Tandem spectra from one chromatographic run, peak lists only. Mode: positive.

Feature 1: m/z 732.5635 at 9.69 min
No.	m/z	I
1	184.0739	45
2	262.2527	38
3	263.2398	8
4	272.2592	12
5	280.2653	33
6	281.2679	7
7	298.2748	24
8	299.2749	6
9	316.2840	7
10	344.2806	6
11	534.4884	12
12	535.4877	9
13	552.4968	100
14	553.5046	44
15	554.5067	12
16	570.5090	50
17	571.5167	16
18	599.4231	5

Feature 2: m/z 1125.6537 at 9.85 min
No.	m/z	I
1	337.2805	1
2	338.2773	1
3	618.5219	1
4	808.5751	1
5	845.4277	3
6	846.4129	2
7	1125.6545	100

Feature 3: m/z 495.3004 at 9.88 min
No.	m/z	I
1	109.1021	6
2	123.0420	6
3	184.0728	31
4	184.8925	10
5	237.1108	7
6	251.1226	8
7	277.1425	6
8	493.2294	13
9	493.2729	6
10	495.2986	100

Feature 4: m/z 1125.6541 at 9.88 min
No.	m/z	I
1	808.5836	6
2	809.5881	4
3	845.4280	3
4	1125.6555	100

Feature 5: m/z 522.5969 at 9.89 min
No.	m/z	I
1	184.0726	12
2	295.1508	2
3	297.1297	2
4	298.3456	2
5	321.2411	2
6	522.5957	100

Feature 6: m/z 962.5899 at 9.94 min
No.	m/z	I
1	339.2894	1
2	681.3481	7
3	682.3473	2
4	683.3596	6
5	684.3657	2
6	799.5270	1
7	808.5947	1
8	962.5900	100

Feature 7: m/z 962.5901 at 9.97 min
No.	m/z	I
1	347.0941	1
2	681.3463	9
3	682.3503	2
4	683.3631	9
5	684.3634	3
6	685.3776	1
7	736.5428	3
8	799.5370	1
9	962.5894	100

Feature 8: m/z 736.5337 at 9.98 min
No.	m/z	I
1	184.0736	8
2	264.2672	1
3	272.2603	1
4	282.2808	3
5	283.2824	1
6	300.2885	1
7	306.2810	1
8	433.2352	1
9	482.3097	1
10	536.5025	1
11	554.5144	4
12	555.5135	2
13	556.5171	1
14	572.5278	2
15	573.5293	1
16	597.4810	1
17	734.5690	1
18	736.5339	100

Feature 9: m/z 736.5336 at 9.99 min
No.	m/z	I
1	120.9615	1
2	164.0108	1
3	184.0734	19
4	185.0739	2
5	282.2825	2
6	304.2638	1
7	306.2774	2
8	433.2458	2
9	461.2049	1
10	482.3114	1
11	554.5060	2
12	572.4670	1
13	572.5149	1
14	594.4749	1
15	733.5155	2
16	734.4692	1
17	734.5637	3
18	736.5330	100

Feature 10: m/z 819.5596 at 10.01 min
No.	m/z	I
1	181.0833	2
2	184.0742	10
3	243.0843	2
4	319.2291	1
5	414.2214	1
6	504.3452	1
7	523.3260	8
8	524.3297	3
9	537.3051	10
10	538.3109	3
11	539.3147	1
12	637.4783	2
13	736.5320	2
14	761.4758	1
15	817.3653	1
16	817.5457	4
17	817.6116	2
18	819.5605	100

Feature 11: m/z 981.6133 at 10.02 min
No.	m/z	I
1	184.0723	6
2	252.1600	5
3	282.2790	10
4	306.2787	37
5	307.2852	7
6	308.2964	15
7	575.5044	13
8	576.5059	7
9	577.5140	12
10	599.5116	6
11	626.5291	7
12	723.4941	5
13	782.5591	8
14	808.5861	8
15	809.5875	23
16	810.5781	11
17	981.6135	100

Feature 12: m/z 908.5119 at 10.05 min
No.	m/z	I
1	104.1065	7
2	286.9928	10
3	289.9813	2
4	303.9854	9
5	305.9808	100
6	306.9828	17
7	307.9777	3
8	509.1892	3
9	603.5253	3
10	807.5876	3
11	808.5730	3
12	905.5051	2
13	906.5099	7
14	908.5053	50

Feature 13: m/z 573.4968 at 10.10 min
No.	m/z	I
1	86.0974	2
2	121.1003	2
3	179.0683	3
4	269.1391	2
5	571.3532	2
6	571.4689	3
7	573.4948	100

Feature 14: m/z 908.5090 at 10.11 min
No.	m/z	I
1	104.1104	4
2	184.0718	4
3	285.2459	4
4	286.9916	9
5	289.9864	4
6	303.9858	7
7	305.9802	100
8	306.9832	15
9	307.9828	5
10	337.2765	4
11	547.4721	3
12	548.4746	3
13	631.3336	6
14	683.3677	9
15	782.5511	5
16	849.6470	3
17	906.5079	7
18	908.5120	41

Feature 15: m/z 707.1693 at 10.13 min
No.	m/z	I
1	223.0653	3
2	224.0651	1
3	225.0571	2
4	286.0115	2
5	293.2082	2
6	299.0639	1
7	300.0637	1
8	301.0623	2
9	341.0138	1
10	355.0704	2
11	356.0717	3
12	357.0702	3
13	358.0712	2
14	359.0295	1
15	361.0256	1
16	372.1029	1
17	431.0891	3
18	707.1683	100

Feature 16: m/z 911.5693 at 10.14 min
No.	m/z	I
1	104.1079	3
2	123.0407	3
3	184.0745	3
4	286.9901	7
5	289.9818	4
6	305.9816	100
7	306.9814	25
8	307.9835	15
9	603.5328	8
10	631.3251	3
11	632.3489	3
12	683.3535	4
13	783.5876	4
14	907.5380	5
15	908.5062	40
16	909.5195	23
17	909.7039	3
18	911.5714	96

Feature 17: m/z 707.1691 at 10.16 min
No.	m/z	I
1	95.0844	4
2	123.0395	6
3	197.0797	5
4	219.1448	6
5	293.2206	6
6	294.2144	4
7	355.0676	6
8	357.0712	4
9	606.4710	5
10	705.4846	8
11	707.1708	100

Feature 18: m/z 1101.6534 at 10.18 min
No.	m/z	I
1	314.2768	1
2	821.4120	1
3	845.4109	2
4	937.5698	1
5	1101.6552	100

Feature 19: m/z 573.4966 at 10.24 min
No.	m/z	I
1	123.0422	7
2	137.0582	3
3	147.1187	4
4	181.0859	5
5	195.0976	4
6	197.0757	4
7	213.1142	4
8	217.1183	3
9	237.1081	4
10	269.1362	4
11	295.1422	4
12	307.1549	4
13	515.4362	4
14	571.4114	6
15	571.4697	14
16	573.4959	100

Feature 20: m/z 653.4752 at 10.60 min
No.	m/z	I
1	123.0426	3
2	295.1528	4
3	309.1314	2
4	317.2132	14
5	337.1573	2
6	337.2693	2
7	365.1556	2
8	373.2369	6
9	650.4493	2
10	651.4344	2
11	653.4757	100

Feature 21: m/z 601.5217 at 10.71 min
No.	m/z	I
1	81.0721	4
2	95.0850	5
3	123.0396	4
4	137.1324	3
5	181.0863	3
6	209.0832	3
7	263.1317	3
8	263.2367	5
9	265.2535	3
10	295.1580	3
11	306.2808	8
12	319.2206	5
13	321.2405	12
14	322.2696	5
15	329.1582	4
16	599.4086	4
17	599.4948	9
18	601.5262	100

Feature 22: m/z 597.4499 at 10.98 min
No.	m/z	I
1	97.1023	2
2	123.0407	2
3	177.0875	2
4	197.0787	2
5	209.0772	4
6	217.1041	2
7	223.0948	2
8	253.1430	2
9	267.1169	3
10	279.1596	2
11	293.1334	2
12	293.1710	3
13	311.3126	3
14	329.1562	2
15	341.1605	2
16	595.2995	3
17	595.3818	9
18	597.4494	100

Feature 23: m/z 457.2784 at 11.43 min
No.	m/z	I
1	123.0425	9
2	124.0481	3
3	179.0686	4
4	179.1056	3
5	181.0799	3
6	235.1289	3
7	251.0878	3
8	251.1634	2
9	255.1204	3
10	267.1231	4
11	293.1337	3
12	295.1534	3
13	325.1606	4
14	369.1869	3
15	454.2767	3
16	455.1813	4
17	455.3316	3
18	457.2792	100

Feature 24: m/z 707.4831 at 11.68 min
No.	m/z	I
1	325.1591	4
2	639.4954	100
3	640.5005	43
4	641.4983	8
5	705.3318	5
6	705.4110	6
7	705.5592	29
8	707.4830	10

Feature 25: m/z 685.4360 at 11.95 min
No.	m/z	I
1	683.5961	1
2	685.4354	100

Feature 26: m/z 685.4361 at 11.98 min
No.	m/z	I
1	685.4363	100

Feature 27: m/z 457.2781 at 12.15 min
No.	m/z	I
1	123.0417	6
2	197.0746	2
3	221.0753	2
4	237.1067	2
5	238.1122	2
6	251.0869	2
7	295.1519	3
8	367.1727	2
9	455.2240	5
10	455.3429	3
11	457.2777	100

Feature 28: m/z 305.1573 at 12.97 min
No.	m/z	I
1	91.0521	5
2	167.9907	5
3	249.1109	12
4	303.1413	18
5	305.1564	100

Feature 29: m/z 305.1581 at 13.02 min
No.	m/z	I
1	193.0810	3
2	303.1381	12
3	305.1570	100

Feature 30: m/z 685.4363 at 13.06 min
No.	m/z	I
1	165.0518	6
2	183.0650	5
3	197.0825	6
4	223.0925	6
5	267.1193	6
6	341.1663	5
7	379.2123	5
8	381.1839	5
9	683.3385	5
10	683.4401	9
11	685.4370	100

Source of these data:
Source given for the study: food metagenome
Instrument: maXis
Preparation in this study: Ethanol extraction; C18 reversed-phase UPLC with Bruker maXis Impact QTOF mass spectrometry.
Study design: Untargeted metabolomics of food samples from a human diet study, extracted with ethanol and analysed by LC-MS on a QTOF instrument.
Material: food
Extract: ethanol
Method: C18 RP-UPLC, Bruker maXis Impact QTOF
Study: ONR - Human Diet - QTOF
MassIVE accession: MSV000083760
